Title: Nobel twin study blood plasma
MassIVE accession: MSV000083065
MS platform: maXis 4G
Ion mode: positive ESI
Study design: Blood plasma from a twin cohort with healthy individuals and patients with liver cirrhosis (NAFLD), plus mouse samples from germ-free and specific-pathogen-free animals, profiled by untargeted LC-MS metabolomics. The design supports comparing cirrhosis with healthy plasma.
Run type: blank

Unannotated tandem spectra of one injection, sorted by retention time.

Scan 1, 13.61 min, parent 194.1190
#mz	Intensity [%]
84.936	8
84.959	9
88.953	7
97.995	8
98.985	21
100.026	7
107.960	13
109.021	10
109.929	7
117.009	7
126.042	7
128.998	9
134.014	7
135.048	14
141.965	6
142.985	7
143.976	14
144.001	7
149.930	7
151.941	16
153.975	6
154.027	11
154.995	6
161.996	7
162.013	7
164.986	9
169.953	13
171.956	7
172.983	7
175.044	7
176.032	8
182.128	7
189.045	12
190.867	7
190.892	7
194.117	100

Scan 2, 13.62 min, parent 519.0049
#mz	Intensity [%]
167.945	14
175.031	10
186.906	13
238.957	11
247.934	14
249.897	19
250.942	19
263.917	10
263.995	16
289.921	9
315.335	15
315.816	10
321.930	16
379.825	15
382.716	10
395.485	27
406.929	10
420.754	12
432.327	12
433.897	16
433.945	11
443.880	15
451.462	11
451.501	19
473.789	10
479.307	10
479.421	10
480.362	10
484.459	11
490.222	20
493.704	13
498.492	100
507.500	59
508.004	48
508.927	12
509.996	13

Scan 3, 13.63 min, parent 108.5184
#mz	Intensity [%]
77.002	4
78.001	22
80.929	3
82.997	6
86.007	29
87.005	100
90.906	5
90.948	3
93.021	3
95.014	25
96.010	94
97.032	7
97.954	2
98.950	3
98.986	2
99.013	3
105.016	13
106.012	4

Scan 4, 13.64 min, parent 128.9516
#mz	Intensity [%]
82.011	5
84.962	7
85.041	6
86.956	8
87.094	8
88.908	5
88.933	5
88.949	2
88.968	6
89.937	4
97.009	6
106.031	11
108.008	5
108.035	8
109.962	5
118.966	4
119.942	10
125.960	5
126.010	6
126.046	7
128.951	100

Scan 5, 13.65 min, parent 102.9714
#mz	Intensity [%]
79.019	32
88.024	100
89.026	3
97.029	54

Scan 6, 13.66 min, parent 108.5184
#mz	Intensity [%]
77.999	21
79.054	3
82.001	4
86.013	4
87.005	100
88.023	3
90.950	4
93.023	4
95.013	8
96.010	63
96.117	4
97.010	2
97.027	3
98.014	10
102.957	3
104.017	2
105.016	6
106.035	3
107.014	3

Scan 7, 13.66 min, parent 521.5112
#mz	Intensity [%]
95.010	11
166.959	11
178.057	11
208.935	13
221.049	11
223.069	9
232.925	12
252.023	10
258.920	10
284.847	12
310.182	11
311.822	11
321.922	13
326.828	10
329.961	10
349.793	12
362.414	14
395.402	14
407.819	9
423.807	10
455.539	10
461.385	9
464.267	9
470.570	12
473.536	9
480.495	12
480.881	9
484.650	9
485.471	11
489.498	12
498.492	100
498.995	13
501.705	10
507.495	64
509.496	16
516.517	16

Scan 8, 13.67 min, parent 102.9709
#mz	Intensity [%]
79.019	38
81.015	2
88.024	100
97.029	55

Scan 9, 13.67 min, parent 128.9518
#mz	Intensity [%]
83.086	4
84.998	2
86.967	3
88.969	13
96.025	4
97.031	7
98.058	6
100.933	4
105.020	7
106.946	6
106.986	6
108.012	4
108.036	6
109.990	5
114.957	3
115.017	3
115.033	4
118.946	2
118.958	3
118.970	3
119.956	3
128.951	100

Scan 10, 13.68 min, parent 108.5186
#mz	Intensity [%]
75.012	6
77.001	7
78.000	31
85.015	4
86.008	52
87.006	100
87.067	3
88.006	5
88.027	4
93.021	4
94.009	3
95.012	38
96.011	63
96.127	6
97.030	5
98.012	5
98.949	3
103.018	3
104.038	4
105.017	10

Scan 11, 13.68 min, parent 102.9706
#mz	Intensity [%]
79.019	40
88.024	100
97.029	63

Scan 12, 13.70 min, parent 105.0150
#mz	Intensity [%]
76.929	10
84.962	10
88.029	16
90.020	100
92.011	28
92.026	14
98.106	4
99.026	33

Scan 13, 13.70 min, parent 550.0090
#mz	Intensity [%]
115.961	36
133.972	32
186.918	12
204.036	12
222.903	12
245.939	18
249.884	11
264.173	12
299.812	11
317.938	22
320.917	12
321.927	18
337.007	15
366.351	14
380.307	12
413.119	11
448.847	11
457.198	11
464.320	12
471.485	13
471.765	14
472.495	12
480.980	14
487.820	12
507.492	19
519.511	12
520.005	19
526.510	26
526.989	100
527.487	39
527.988	34
528.037	25
528.495	14
537.989	13
538.483	11
540.502	11

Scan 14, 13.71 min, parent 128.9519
#mz	Intensity [%]
78.996	7
84.961	6
85.008	4
86.960	3
88.954	13
88.971	9
89.942	4
89.968	4
90.950	5
95.031	5
95.953	4
96.998	4
97.032	4
98.014	5
106.978	5
111.044	4
112.087	4
116.005	7
118.021	5
118.944	5
122.158	4
126.043	5
128.952	100

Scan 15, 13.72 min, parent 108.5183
#mz	Intensity [%]
77.999	40
82.997	7
86.007	36
87.005	82
88.005	9
88.024	5
93.018	7
95.013	26
95.030	6
95.976	3
96.010	100
96.112	4
96.975	4
97.992	5
101.988	4
105.016	17
105.940	4

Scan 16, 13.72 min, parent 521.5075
#mz	Intensity [%]
111.973	11
122.964	10
171.019	11
179.860	12
180.886	10
203.897	10
232.921	10
257.956	10
266.969	11
267.971	9
342.282	14
344.337	12
385.842	11
392.933	13
395.986	10
396.418	10
406.683	11
410.760	11
421.505	9
447.016	11
448.423	11
451.492	40
455.224	10
466.773	12
475.815	10
478.305	10
479.747	13
480.760	10
493.254	9
498.494	17
498.673	11
499.008	17
504.806	13
507.497	100
507.997	13
510.499	9

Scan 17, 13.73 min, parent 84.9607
#mz	Intensity [%]
84.025	8
84.960	100
85.064	8

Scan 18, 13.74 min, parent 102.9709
#mz	Intensity [%]
79.019	37
88.024	100
97.029	48
99.025	3

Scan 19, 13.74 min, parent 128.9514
#mz	Intensity [%]
79.001	5
87.944	4
87.967	4
88.904	4
88.954	8
88.969	4
89.938	4
90.951	4
99.046	4
101.058	3
114.023	4
114.053	6
118.943	13
123.991	4
126.027	7
126.044	9
128.951	100

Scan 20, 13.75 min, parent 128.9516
#mz	Intensity [%]
83.088	2
84.964	6
87.084	3
88.953	12
88.966	7
89.940	6
94.013	3
97.008	4
98.963	3
98.991	3
102.014	5
106.962	3
110.021	4
112.956	3
113.963	3
114.046	9
115.037	7
116.972	3
117.006	3
117.949	3
118.034	6
118.946	3
119.958	4
123.051	4
128.951	100

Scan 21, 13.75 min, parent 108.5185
#mz	Intensity [%]
77.000	3
78.000	28
79.020	4
80.930	4
81.070	5
82.997	5
86.007	11
87.005	100
93.023	13
95.011	14
96.010	48
98.006	4
98.987	3
99.948	5
104.039	4
105.017	5
106.034	4
107.018	10

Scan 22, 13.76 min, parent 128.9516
#mz	Intensity [%]
78.006	2
86.963	3
87.007	4
88.969	8
96.939	2
97.007	2
97.934	3
98.991	2
100.930	3
101.985	2
110.059	4
111.084	6
116.975	4
117.005	4
118.885	4
118.970	4
119.001	2
119.094	2
119.969	3
120.950	2
122.041	3
125.993	3
126.045	4
127.018	3
127.032	4
128.952	100

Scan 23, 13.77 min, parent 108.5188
#mz	Intensity [%]
76.999	4
78.001	13
80.932	2
81.070	3
82.000	7
82.996	4
86.008	24
87.005	100
88.008	3
90.905	7
95.010	12
96.010	73
97.993	3
99.017	5
99.948	7
100.990	4
104.041	4
105.012	9
105.955	4

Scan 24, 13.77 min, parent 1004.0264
#mz	Intensity [%]
157.084	10
204.886	7
208.967	8
250.938	12
292.841	10
396.338	7
438.317	10
440.364	8
454.928	13
455.682	8
463.017	12
476.008	12
565.425	10
656.046	9
702.926	8
702.999	8
707.118	9
715.312	9
770.202	8
777.604	11
780.579	8
780.664	8
786.599	9
804.972	8
807.029	7
808.830	8
824.430	8
849.577	11
852.125	10
857.800	11
859.003	8
874.747	8
915.643	8
937.043	8
943.987	100
944.988	20

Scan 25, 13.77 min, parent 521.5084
#mz	Intensity [%]
139.888	9
150.968	11
175.991	9
235.072	9
246.855	15
269.936	12
274.938	9
276.817	10
282.924	12
292.943	17
331.208	10
334.805	10
357.884	14
362.738	10
368.837	12
379.921	14
389.929	10
399.857	11
427.847	11
431.274	12
433.984	10
441.791	12
446.968	13
451.486	51
453.787	12
455.499	9
459.136	11
461.381	16
478.728	15
486.997	12
490.974	12
491.489	11
493.285	18
498.497	75
507.498	100
508.004	24

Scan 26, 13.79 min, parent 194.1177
#mz	Intensity [%]
88.953	8
97.965	14
98.974	10
99.943	14
106.964	17
115.956	13
116.956	5
119.088	11
123.084	9
126.973	11
128.112	17
128.940	17
131.954	10
133.907	17
135.048	29
136.074	17
141.973	24
143.000	18
150.915	13
151.937	22
152.951	23
153.016	6
154.969	31
159.972	7
161.099	14
164.982	17
169.920	15
169.957	15
169.999	17
170.970	48
172.947	13
188.929	9
190.134	14
194.120	100

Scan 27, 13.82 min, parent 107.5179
#mz	Intensity [%]
86.008	22
87.007	7
88.955	9
93.022	100
93.121	10
95.008	9
96.010	18
97.028	8
98.016	11
99.014	12
102.023	9

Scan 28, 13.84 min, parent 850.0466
#mz	Intensity [%]
184.963	4
208.924	3
227.929	5
237.949	3
269.940	3
276.973	3
289.938	4
299.923	9
338.883	4
396.208	3
509.697	3
523.941	3
540.058	3
543.969	5
562.646	3
566.735	3
572.806	4
580.180	3
581.554	3
584.599	3
598.214	3
621.300	4
624.228	3
629.809	3
653.336	3
655.968	4
658.880	3
663.257	3
669.173	3
675.987	11
676.151	3
714.526	3
807.999	100
808.136	3
809.005	17
850.044	20

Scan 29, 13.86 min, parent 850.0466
#mz	Intensity [%]
149.947	3
157.021	3
185.952	4
212.026	3
212.911	5
227.926	5
232.923	6
241.951	4
246.926	3
261.837	3
281.057	3
318.934	3
339.940	3
359.932	3
409.975	3
420.930	3
481.966	3
496.777	3
544.966	3
563.730	3
570.793	5
635.974	4
637.831	5
648.279	4
655.965	4
671.794	3
675.960	8
687.692	3
713.806	4
726.109	3
736.688	3
737.765	4
807.999	100
809.004	20
809.999	8
850.051	16

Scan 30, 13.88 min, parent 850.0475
#mz	Intensity [%]
146.906	3
153.003	3
201.961	3
225.931	3
234.973	3
245.939	5
247.921	2
254.956	3
304.917	2
317.933	3
365.840	2
443.951	2
452.924	2
472.817	3
543.959	3
553.016	3
553.848	3
563.949	3
583.323	3
610.170	2
621.130	3
652.853	3
655.649	3
666.928	3
675.976	8
678.032	3
688.905	2
715.663	4
719.780	4
722.369	3
732.243	4
746.496	3
795.367	3
808.000	100
809.004	14
850.057	12

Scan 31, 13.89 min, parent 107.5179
#mz	Intensity [%]
75.011	18
84.014	15
85.005	7
86.007	50
87.003	45
88.930	28
90.904	10
90.950	17
93.021	100
93.062	11
94.012	14
95.012	85
96.010	60
100.024	4

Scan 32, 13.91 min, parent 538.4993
#mz	Intensity [%]
206.889	16
210.957	16
224.102	15
241.906	16
243.864	22
251.899	15
252.041	23
252.907	19
270.922	18
299.063	15
334.769	17
339.971	19
350.380	19
391.304	15
400.962	26
404.492	14
405.022	20
427.072	19
429.852	16
433.954	16
446.981	23
451.008	16
452.951	18
456.888	20
457.755	17
458.158	27
477.910	20
480.486	15
498.491	61
507.493	100
507.994	33
508.504	23
516.499	17
518.300	14
519.506	17
536.046	20

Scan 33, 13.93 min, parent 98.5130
#mz	Intensity [%]
79.002	5
86.006	7
87.006	82
87.054	3
90.937	5
95.891	6
95.929	5
96.011	100

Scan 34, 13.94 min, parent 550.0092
#mz	Intensity [%]
113.963	9
115.960	20
131.975	5
133.973	11
151.980	12
185.952	5
225.079	5
245.935	9
307.295	6
321.928	5
339.932	6
386.239	5
403.801	5
404.832	5
431.497	6
431.856	5
432.003	6
450.798	6
459.214	6
470.982	16
489.847	6
512.817	6
519.017	7
519.511	11
519.705	6
526.004	8
526.505	13
526.992	100
527.490	57
528.001	9
528.198	7
528.502	9
536.995	13
537.998	6
538.501	5
546.994	5

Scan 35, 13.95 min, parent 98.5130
#mz	Intensity [%]
77.999	12
86.011	6
87.005	75
88.003	5
89.940	5
90.950	7
95.018	5
96.011	100
97.009	3

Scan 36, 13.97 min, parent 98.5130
#mz	Intensity [%]
77.003	6
78.000	16
79.022	5
82.999	8
87.004	100
90.949	4
94.126	2
95.011	3
96.011	67

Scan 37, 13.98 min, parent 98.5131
#mz	Intensity [%]
78.000	7
87.005	86
88.006	4
90.948	2
96.010	100
97.011	4

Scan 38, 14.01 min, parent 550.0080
#mz	Intensity [%]
95.010	6
115.960	57
121.045	7
133.971	53
151.978	7
155.978	5
164.985	5
232.921	7
238.875	6
244.943	6
247.933	12
314.913	8
321.931	9
341.934	8
342.912	6
368.955	5
392.455	5
438.800	6
448.351	6
469.382	6
470.981	19
472.987	7
479.426	6
481.219	5
488.690	6
508.986	7
509.487	8
510.497	7
524.957	5
525.993	5
526.503	18
526.990	100
527.496	19
528.000	6
536.993	6
537.997	10

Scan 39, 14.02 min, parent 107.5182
#mz	Intensity [%]
82.985	21
84.018	23
86.009	89
87.006	24
87.035	26
88.934	15
93.023	100
95.014	27
97.016	20
105.029	25

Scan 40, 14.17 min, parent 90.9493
#mz	Intensity [%]
79.019	28
87.002	15
87.987	7
88.002	7
88.025	100
88.125	3
88.929	5
90.947	4
